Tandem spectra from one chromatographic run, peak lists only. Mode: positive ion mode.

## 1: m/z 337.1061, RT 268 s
**large [above 30% of base peak]** 337.1070
**medium [10-30%]** 331.2149
**small [below 10%]** 83.0855,84.0814,107.0672,107.0867,163.0038,165.0881,194.0125,213.0971,227.0244,231.0890,240.9710,249.0099,250.9325,278.2585,280.1545,283.1411,285.0589,292.9099,332.2219,332.9987

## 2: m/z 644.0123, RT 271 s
**large [above 30% of base peak]** 133.0839,644.0129
**medium [10-30%]** 89.0571,131.0759,146.0767,155.0974,175.0936,177.1089,199.1212,309.1648,634.4595
**small [below 10%]** 166.0932,177.0898,210.1182,232.1187,267.8602,294.8368,371.8818,487.1147,572.0707,593.3324,626.4732

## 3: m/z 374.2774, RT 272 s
**large [above 30% of base peak]** 355.2638
**medium [10-30%]** 356.2655
**small [below 10%]** 145.1004,147.1177,159.1158,161.1291,171.1141,173.1323,185.1336,199.1473,213.1621,227.1778,239.1769,241.1961,245.1522,247.1657,254.2055,255.2138,273.1846,337.2533,357.2675,374.2772

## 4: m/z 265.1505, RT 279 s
**large [above 30% of base peak]** 254.1447,263.1470
**medium [10-30%]** 93.0702,107.0884,108.0890,109.1003,117.0305,123.1204,176.0892,207.1243,213.1066,216.9944,217.1249,226.1164,229.0008,237.1491,242.7862,247.7211,251.0554,252.0096,252.0488,253.0770

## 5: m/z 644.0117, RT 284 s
**large [above 30% of base peak]** 644.0069
**medium [10-30%]** 89.0593,124.0825,137.0614,361.4289,420.1274,478.4544,640.9991,642.2792
**small [below 10%]** 80.0430,151.0635,152.0784,166.0945,186.0750,257.0194,302.1665,413.0240,463.0564,493.0845,538.3231,618.5762,620.9219

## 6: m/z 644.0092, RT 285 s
**large [above 30% of base peak]** 644.0145
**medium [10-30%]** 640.9775
**small [below 10%]** 87.0440,89.0586,90.0651,133.0838,147.0955,174.0338,246.9280,265.1378,303.6854,444.8654,524.9788,537.7969,551.9539,560.9714,568.3350,573.5204,627.5201,641.0260,641.3676,642.3489

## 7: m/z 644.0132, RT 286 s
**large [above 30% of base peak]** 644.0149
**medium [10-30%]** 168.1058,177.1163,641.0031
**small [below 10%]** 89.0585,178.1238,197.1368,201.0210,204.9998,207.7815,236.1233,238.9056,243.1404,309.8383,336.2291,542.1703,550.9252,599.0813,625.6678,628.8413,629.4548,641.5013

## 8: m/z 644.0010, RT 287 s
**large [above 30% of base peak]** 644.0074
**medium [10-30%]** 102.0676,133.0844,314.9273,602.0172
**small [below 10%]** 124.0811,144.0768,157.0144,177.1120,232.1299,267.1882,269.0032,369.1529,463.2225,488.0814,560.3116,569.2987,582.7075,626.9648,641.3035,641.4201,641.9289

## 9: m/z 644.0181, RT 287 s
**large [above 30% of base peak]** 133.0885,167.9377,177.1128,200.0113,232.1310,254.1425,273.0768,287.1448,420.8059,641.0151,641.4877
**medium [10-30%]** 118.9906,146.0956,168.0732,290.9224,325.9245,331.1265,432.5291,487.4972,574.9875,606.3598,623.0422

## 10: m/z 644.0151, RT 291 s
**large [above 30% of base peak]** 644.0137
**medium [10-30%]** 85.0256,89.0587,188.1041,213.1358,291.0190,371.3999,409.8789,579.0708
**small [below 10%]** 133.0721,133.0864,166.0930,235.7818,265.1400,269.1512,325.7773,370.8923,441.7436,533.8850,570.1110,578.4598,602.4124

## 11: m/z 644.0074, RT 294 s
**large [above 30% of base peak]** 644.0120
**medium [10-30%]** 124.0830,301.8438
**small [below 10%]** 136.0776,154.8897,162.9659,177.1070,185.0975,278.0750,281.0427,332.9315,340.0929,371.9837,405.8402,480.6939,482.4620,546.7918,549.0897,621.9940,623.9166,633.0611,640.8948

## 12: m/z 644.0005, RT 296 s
**large [above 30% of base peak]** 133.0862,145.0141,146.0957,175.0949,267.0341,286.9478,293.1432,302.1667,311.0815,339.2250,470.0714,486.2718,543.4250,570.2684,585.0181,591.0183,595.0410,611.2097,617.9558,635.6282,639.5773,642.3873

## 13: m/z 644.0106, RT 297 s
**large [above 30% of base peak]** 644.0114
**medium [10-30%]** 89.0606,133.0868,575.2756
**small [below 10%]** 124.0801,127.1085,177.1056,197.0135,199.1274,217.1138,232.9542,362.1691,427.0012,522.5690,532.9743,533.7719,550.9507,575.9415,582.0090,593.6245,596.9097,601.0021

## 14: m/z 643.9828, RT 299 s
**large [above 30% of base peak]** 89.0564,96.0877,129.0972,147.1168,166.0892,184.0984,252.1781,289.1649,347.9219,393.1622,398.0804,443.6736,478.2309,487.0377,492.7498,500.2644,501.5542,555.6835,563.1099,578.9108,629.5005,638.2441

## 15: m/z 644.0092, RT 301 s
**large [above 30% of base peak]** 644.0090
**medium [10-30%]** 640.9913
**small [below 10%]** 98.9832,102.0677,161.1379,168.1104,174.0775,180.8901,228.9870,271.9821,294.9076,300.3153,310.0311,328.9239,421.0504,454.0759,499.8270,538.0672,542.6321,577.8772,603.9913,634.3173

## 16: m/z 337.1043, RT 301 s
**large [above 30% of base peak]** 337.1038
**medium [10-30%]** 84.9620,238.0484,291.1263,331.2237
**small [below 10%]** 92.9964,149.0566,185.1272,189.0072,211.0265,217.0771,239.1220,266.7664,280.9377,282.1797,284.1539,292.6883,303.1179,306.2214,313.2030,333.1576,333.2451

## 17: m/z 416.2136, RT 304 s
**large [above 30% of base peak]** 119.0860
**medium [10-30%]** 135.0781
**small [below 10%]** 84.0755,91.0401,91.0514,103.0051,129.0502,142.0799,147.0400,148.0784,156.8921,203.9355,246.9661,268.8939,269.1378,289.0050,321.2110,331.2184,361.0750,371.0622,389.0146,416.2158

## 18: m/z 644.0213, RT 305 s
**large [above 30% of base peak]** 124.0792,155.0982,200.0225,212.9760,217.1115,252.0384,282.7665,287.1845,298.1692,317.0617,367.0037,447.6589,552.1894,555.0408,556.8450,564.5365,590.0105,594.4979,602.0327,621.8355,641.0084,641.6666

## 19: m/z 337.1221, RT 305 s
**large [above 30% of base peak]** 99.9786,104.0505,136.0801,197.9773,228.0170,228.0875,273.0983,275.1534,280.0699,286.9384,296.8706,300.9904,308.6780,311.1978,318.9598,327.7065,334.0634,335.1069

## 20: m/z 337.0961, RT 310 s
**large [above 30% of base peak]** 133.0005,155.0086,196.8985,197.0877,236.9236,246.0270,256.8865,259.0848,262.1098,273.1443,274.9222,278.0952,307.0513,312.9627,318.2053,320.1013,322.1090,323.0516,325.2323,326.2094,331.2144,333.0071

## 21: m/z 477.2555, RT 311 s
**large [above 30% of base peak]** 449.2570
**medium [10-30%]** 413.2303,431.2498,450.2604,451.2664,467.2622
**small [below 10%]** 82.9464,124.0901,166.0886,183.7803,251.0969,270.1155,293.1386,311.2677,339.6591,366.0005,395.1572,395.2260,416.4495,432.2498,447.0620,453.2381

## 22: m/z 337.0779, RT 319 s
**large [above 30% of base peak]** 157.1092,165.0938,190.9967,193.1282,195.0438,219.0292,224.0524,254.9025,272.0323,286.8528,293.0199,297.0873,304.0776,315.2083,317.1567,319.3094,331.0052,331.2238,333.8570,335.1543,335.2289

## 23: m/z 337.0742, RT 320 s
**large [above 30% of base peak]** 136.0096,138.0267,151.0316,167.0160,174.9983,181.0876,186.8300,211.0978,225.9731,235.0103,239.0109,242.9206,276.1170,300.0053,310.9235,313.1173,313.2030,326.9012,331.2183,335.2411

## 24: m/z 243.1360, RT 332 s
**large [above 30% of base peak]** 243.1384
**medium [10-30%]** 85.0999,200.9506
**small [below 10%]** 128.1180,156.8927,182.8934,183.1729,201.9354,220.9003,228.0775,228.1064,233.1348

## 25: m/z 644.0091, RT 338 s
**large [above 30% of base peak]** 644.0068
**medium [10-30%]** 165.0793,225.0161,248.8928,262.9161,293.1729,343.2256,382.9452,417.7263,494.7464,556.0956,596.7776,633.8462
**small [below 10%]** 89.0508,133.0859,144.9831,267.1909,337.0966,340.8364,394.9685,526.0003,539.2846

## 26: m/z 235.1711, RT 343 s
**large [above 30% of base peak]** 235.1717
**medium [10-30%]** 175.9724,179.1045,194.0135,211.1491
**small [below 10%]** 123.1202,134.9610,157.0148,163.0011,174.0243,180.0888,193.9192,229.9914

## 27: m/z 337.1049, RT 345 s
**large [above 30% of base peak]** 337.1068
**medium [10-30%]** 135.1234,213.0612,319.2378,329.8831
**small [below 10%]** 89.0594,95.0620,98.9800,116.0569,143.9976,154.9434,165.0892,214.9135,275.9647,276.2140,292.8695,305.9359,314.9982,317.3010,325.0661,332.9307,335.2186

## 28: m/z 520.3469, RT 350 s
**large [above 30% of base peak]** 104.1054,184.0701,185.0741
**medium [10-30%]** 86.0970,124.9974,164.0110,173.0199,189.1737,237.0120,256.9219,286.1395,306.9910,359.1563,380.9629,383.0103,394.2101,417.2324,419.2338,425.0038,499.3066,517.2767,518.2979

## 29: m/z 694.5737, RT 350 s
**large [above 30% of base peak]** 552.5398,553.5354
**medium [10-30%]** 210.9647,284.3007,320.2951,323.3205,326.3154,343.2044,415.0185,534.5101,552.4577,692.4017
**small [below 10%]** 164.9713,259.9303,293.2557,308.2975,330.2885,513.1302,522.3887,550.5342,615.4376,623.1186

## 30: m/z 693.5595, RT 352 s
**large [above 30% of base peak]** 552.5340,553.5468
**medium [10-30%]** 534.5315,550.5255,554.5457,693.5580
**small [below 10%]** 89.0601,142.0204,177.1096,184.0720,259.1361,326.3145,447.4969,487.1238,540.8765,551.5552,552.5934,566.0218,580.5519,628.9610,647.1832,671.8729

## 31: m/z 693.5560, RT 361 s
**large [above 30% of base peak]** 552.5369
**medium [10-30%]** 308.2867,550.5128,553.5420,693.5650
**small [below 10%]** 166.0811,233.1301,265.2800,284.2971,310.2772,326.3031,340.3202,442.1115,534.5314,535.5310,554.4949,554.5382,593.5347,601.1473,677.0702,690.3707,690.5577

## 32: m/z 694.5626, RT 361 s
**large [above 30% of base peak]** 552.5353,553.5348
**medium [10-30%]** 308.3028,309.3019,326.3003,694.5717
**small [below 10%]** 137.1314,168.0913,245.1267,327.3171,340.3231,396.8797,534.5233,536.4490,550.5238,551.5367,554.5337,593.9703,621.1624,627.9877,651.5259,691.5440

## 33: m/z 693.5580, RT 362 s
**large [above 30% of base peak]** 552.5358
**medium [10-30%]** 553.5424,693.5545
**small [below 10%]** 89.0583,138.1343,215.9842,266.2897,267.2757,292.1065,308.2971,309.2950,326.3017,396.8537,400.8900,534.4735,535.6762,550.5338,552.3630,554.5265,562.4321,669.6814,673.8023

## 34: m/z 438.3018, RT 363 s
**large [above 30% of base peak]** 133.0633,149.0432,155.0072,188.9221,242.0646,266.2879,271.9298,285.0662,285.1757,323.2321,338.1658,357.9970,374.8111,379.0002,392.3944,395.2710,401.0389,408.4761,409.7391,419.1491,420.2957,428.0522

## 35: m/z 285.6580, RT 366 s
**large [above 30% of base peak]** 97.0677,98.9861,149.9368,154.9411,166.0618,184.0730,198.9651,207.8607,228.9803,234.0722,254.9662,260.1365,276.7219,276.9253
**medium [10-30%]** 109.1026,162.9508,180.9553,227.0179,227.1978,230.9836,239.9764,263.1576

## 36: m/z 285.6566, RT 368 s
**large [above 30% of base peak]** 115.0749,125.0013,136.9296,139.0246,165.8102,184.0760,191.0104,198.9695,199.9335,210.9660,225.0321,240.1031,243.1368,243.2797,244.0165,261.9211,266.2526,267.1868,277.1585,283.0159
**medium [10-30%]** 206.9301,268.2962

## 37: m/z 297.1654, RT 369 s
**large [above 30% of base peak]** 85.0265,104.1044,107.0912,128.0600,135.1804,139.0324,169.1231,180.9571,184.0777,185.0791,193.0600,229.9790,249.9671,258.0022,277.1563,285.1461,286.1661
**medium [10-30%]** 83.0828,154.9412,200.9819,209.9335,295.1534

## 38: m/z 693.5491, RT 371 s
**large [above 30% of base peak]** 552.5349
**medium [10-30%]** 326.3119,553.5479,693.5554
**small [below 10%]** 87.0422,89.0580,109.1065,215.0350,266.2817,298.3178,308.2932,349.2788,356.7393,483.2285,534.5240,545.3398,550.3172,554.5329,645.0393,647.0887,661.3266,667.8798

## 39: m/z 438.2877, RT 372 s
**large [above 30% of base peak]** 266.2864
**medium [10-30%]** 155.0087,175.1201,267.3044,268.1417,277.0699,284.2946,285.2941,287.3497,287.8354,290.0948,301.6806,361.0860,364.3677,373.2137,375.9728,382.1715,392.9830,420.2855,421.2869,430.0175,436.7093

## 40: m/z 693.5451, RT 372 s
**large [above 30% of base peak]** 552.5342
**medium [10-30%]** 553.5432,693.5521
**small [below 10%]** 104.1091,111.1179,213.0926,284.2914,308.2990,322.3038,326.3060,328.8755,340.3229,409.3383,507.8063,522.8256,534.5209,550.5249,552.4674,643.7871,650.5130,682.4735,691.3537

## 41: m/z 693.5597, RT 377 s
**large [above 30% of base peak]** 552.5354,553.5325
**medium [10-30%]** 534.5217
**small [below 10%]** 158.9900,240.0337,266.2866,269.2505,294.3178,309.0134,320.2837,326.3055,354.2021,364.0633,392.2835,476.7752,508.2620,550.5209,551.5264,553.4454,554.5325,554.5767,615.7873

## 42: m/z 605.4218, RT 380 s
**large [above 30% of base peak]** 605.4241
**small [below 10%]** 89.0563,167.1397,221.1464,227.1062,241.2570,253.1024,254.1527,262.1215,281.3057,286.8253,291.9251,310.9514,397.4138,398.8952,424.1299,446.2450,457.2490,463.2282,464.7978,547.9927,603.3813

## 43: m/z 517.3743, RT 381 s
**large [above 30% of base peak]** 517.3699
**medium [10-30%]** 104.1080,459.2507
**small [below 10%]** 117.9966,120.9667,140.0687,146.9817,184.0746,194.9946,206.9276,210.9713,226.9646,338.1706,351.1734,362.9346,369.3560,391.1617,409.1986,411.3484,415.2260,431.2486,460.2041

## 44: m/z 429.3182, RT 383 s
**large [above 30% of base peak]** 429.3218
**small [below 10%]** 85.0276,117.0777,121.1018,134.0106,137.0782,225.1364,226.0163,261.1822,285.2838,303.1859,321.1700,343.2987,392.6768,399.0767,401.2179,401.2535,407.3046,409.1592,419.1248,426.3603,427.3575

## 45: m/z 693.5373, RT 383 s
**large [above 30% of base peak]** 552.5342,553.5403
**medium [10-30%]** 326.3105,534.5396
**small [below 10%]** 137.1286,184.0710,225.0800,266.2837,267.2906,278.0635,308.2936,323.3081,340.3258,357.2277,428.7675,433.7369,550.5185,551.5285,554.5438,624.8154,649.3495,691.5432

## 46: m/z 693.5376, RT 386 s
**large [above 30% of base peak]** 552.5368,553.5399
**medium [10-30%]** 554.5447
**small [below 10%]** 123.1178,184.0724,204.9773,239.2333,267.2833,322.3183,326.3018,340.3130,405.7769,516.5059,533.9148,534.5316,549.1207,550.4933,550.5292,551.5280,553.4194,555.5356,686.6600

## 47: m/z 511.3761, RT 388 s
**large [above 30% of base peak]** 142.0250,369.3492
**medium [10-30%]** 147.1156
**small [below 10%]** 97.0996,145.0992,149.1220,150.1398,161.1371,173.0154,204.0741,207.2145,229.2016,242.0123,244.8717,263.0492,296.1393,313.2981,337.2697,339.3009,370.3586,371.3534,496.2973

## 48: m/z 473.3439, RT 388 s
**large [above 30% of base peak]** 473.3458
**small [below 10%]** 86.0952,88.0779,98.9829,175.1274,224.9252,237.0704,245.0138,286.1581,310.0996,345.2380,356.8828,372.0643,387.9890,394.9456,396.6923,404.9969,414.9707,417.0336,451.0367,455.0482,459.0000

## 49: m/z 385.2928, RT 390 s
**large [above 30% of base peak]** 385.2918
**medium [10-30%]** 172.0879,184.0801,317.1956,325.2258,336.9423,364.7397
**small [below 10%]** 112.9901,135.0462,158.9258,176.1581,192.0741,212.0337,221.1836,221.9790,287.1439,289.9969,326.2065,342.6511,353.2177,369.2946,379.0493

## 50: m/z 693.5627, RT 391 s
**large [above 30% of base peak]** 552.5366,693.5530
**medium [10-30%]** 553.5389
**small [below 10%]** 89.0612,95.0854,133.0505,284.3021,326.3052,369.8451,395.3665,516.5175,534.5233,550.4184,550.5338,550.7808,552.1470,552.4564,553.4495,554.5298,632.4785,652.8579,691.5524

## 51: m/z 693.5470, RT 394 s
**large [above 30% of base peak]** 552.5359,553.5424
**medium [10-30%]** 693.5544
**small [below 10%]** 86.0953,95.0828,166.1013,221.9839,326.2980,336.9250,340.3174,531.7138,534.5156,549.0759,550.5245,551.5173,552.4115,554.5178,580.5348,591.8401,609.3737,690.4304,691.5598

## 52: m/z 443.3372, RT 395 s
**large [above 30% of base peak]** 443.3350
**small [below 10%]** 116.0014,128.9549,130.0938,136.0758,183.0406,188.0664,219.2120,226.1073,229.0764,252.1287,265.1491,276.9378,328.2993,338.0862,340.8265,376.9655,416.8256,421.0755,421.2167,424.8091,428.4531

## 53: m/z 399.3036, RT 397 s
**large [above 30% of base peak]** 399.3089
**medium [10-30%]** 368.0117,378.0035
**small [below 10%]** 115.9582,119.9551,133.9614,133.9755,137.1332,231.0323,232.0542,276.2816,308.8928,316.9854,330.0204,337.3885,341.2655,341.6945,366.0045,377.0030,380.7274,394.0028,396.1535

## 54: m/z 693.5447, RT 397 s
**large [above 30% of base peak]** 552.5358
**medium [10-30%]** 553.5395
**small [below 10%]** 98.1092,136.1100,163.0198,177.1105,266.2866,308.2958,326.3082,340.3182,534.5222,534.5435,538.0799,550.5244,550.6766,552.4688,554.5403,554.8326,555.5468,661.3887,691.0173,691.2562

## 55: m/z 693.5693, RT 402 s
**large [above 30% of base peak]** 552.5351
**medium [10-30%]** 553.5419
**small [below 10%]** 102.0666,184.0507,266.2897,284.2944,308.3027,322.3146,326.3037,476.7170,534.5136,535.5273,550.5112,550.5432,551.5144,551.5503,552.5967,553.4790,554.5559,589.1991,690.4487,691.2985

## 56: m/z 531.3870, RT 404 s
**large [above 30% of base peak]** 531.3881
**medium [10-30%]** 164.0096,198.9745,419.2420
**small [below 10%]** 99.9831,142.0286,242.2835,281.1386,281.1642,298.9342,325.8788,339.3059,343.3203,393.2354,417.2488,418.1891,430.2117,447.3115,454.7227,489.7713,491.0114,497.0794

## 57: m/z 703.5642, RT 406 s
**large [above 30% of base peak]** 184.0732,703.5739
**medium [10-30%]** 566.5544
**small [below 10%]** 86.0945,105.1148,125.0033,166.0601,185.0696,205.0872,298.2904,341.3159,529.3181,563.4929,564.5183,566.5038,567.5524,644.0099,648.3628,659.4062,685.9775,700.4791,701.5018

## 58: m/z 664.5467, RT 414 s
**large [above 30% of base peak]** 522.5274,523.5347
**medium [10-30%]** 519.2338,523.4779,524.5022,634.5552
**small [below 10%]** 80.9512,109.0933,115.0540,186.8835,219.2144,226.0463,280.0015,298.2679,313.9180,318.9761,492.7309,523.2614,525.5035,621.6819,628.2482,661.4760

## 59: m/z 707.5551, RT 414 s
**large [above 30% of base peak]** 184.0733,566.5480
**medium [10-30%]** 185.0752,564.5490,567.5547,704.5828,705.5820
**small [below 10%]** 93.0674,104.1057,125.0023,135.1189,207.0152,270.3097,273.7957,326.3040,340.3201,510.7664,531.5395,548.5359,563.5046,648.9083,663.3601

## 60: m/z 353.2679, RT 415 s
**large [above 30% of base peak]** 353.2663
**medium [10-30%]** 184.0751,351.7647
**small [below 10%]** 75.0242,82.0291,100.1153,110.9425,139.0747,140.9226,145.0492,181.1332,185.9908,209.9297,226.9357,262.9071,264.2648,308.1968,326.1440,330.8826,331.2953,333.2279,351.2664

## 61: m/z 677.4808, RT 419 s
**large [above 30% of base peak]** 537.4873,538.5187,677.4771
**medium [10-30%]** 86.0982,184.0731,326.3073,392.2564,430.9205,536.5052,539.5319
**small [below 10%]** 109.0523,133.0869,155.0083,190.9580,283.2928,344.3820,471.0325,487.2578,536.8647,563.1236,568.7885,674.9335

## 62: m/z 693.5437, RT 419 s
**large [above 30% of base peak]** 552.5343,553.5375
**small [below 10%]** 184.0707,208.2211,231.1144,268.7650,287.9583,292.3101,293.0307,322.3160,326.3096,340.3217,341.3338,534.5220,535.5409,550.5148,551.5349,554.5330,556.7091,690.6035,691.4765,691.5483

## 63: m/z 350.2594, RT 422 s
**large [above 30% of base peak]** 350.2601
**medium [10-30%]** 231.1454,313.2096,331.2179
**small [below 10%]** 93.0931,121.0293,131.0049,132.9686,145.0498,149.0122,167.0265,179.1011,215.1786,216.0975,223.0484,239.2387,253.1124,264.2686,295.1936,296.1912,313.0753,313.2687

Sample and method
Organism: Homo sapiens
Mass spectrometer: impact
Study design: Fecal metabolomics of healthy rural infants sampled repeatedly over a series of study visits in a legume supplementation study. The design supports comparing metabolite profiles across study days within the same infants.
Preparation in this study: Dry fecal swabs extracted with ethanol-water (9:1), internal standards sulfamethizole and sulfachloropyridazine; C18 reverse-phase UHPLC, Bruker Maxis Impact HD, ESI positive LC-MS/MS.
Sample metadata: extract: ethanol-water (9:1); clinical group: healthy; time: day 2; material: feces; method: C18 reverse phase, ESI positive, Maxis Impact HD
Project: Malawi Legume Study
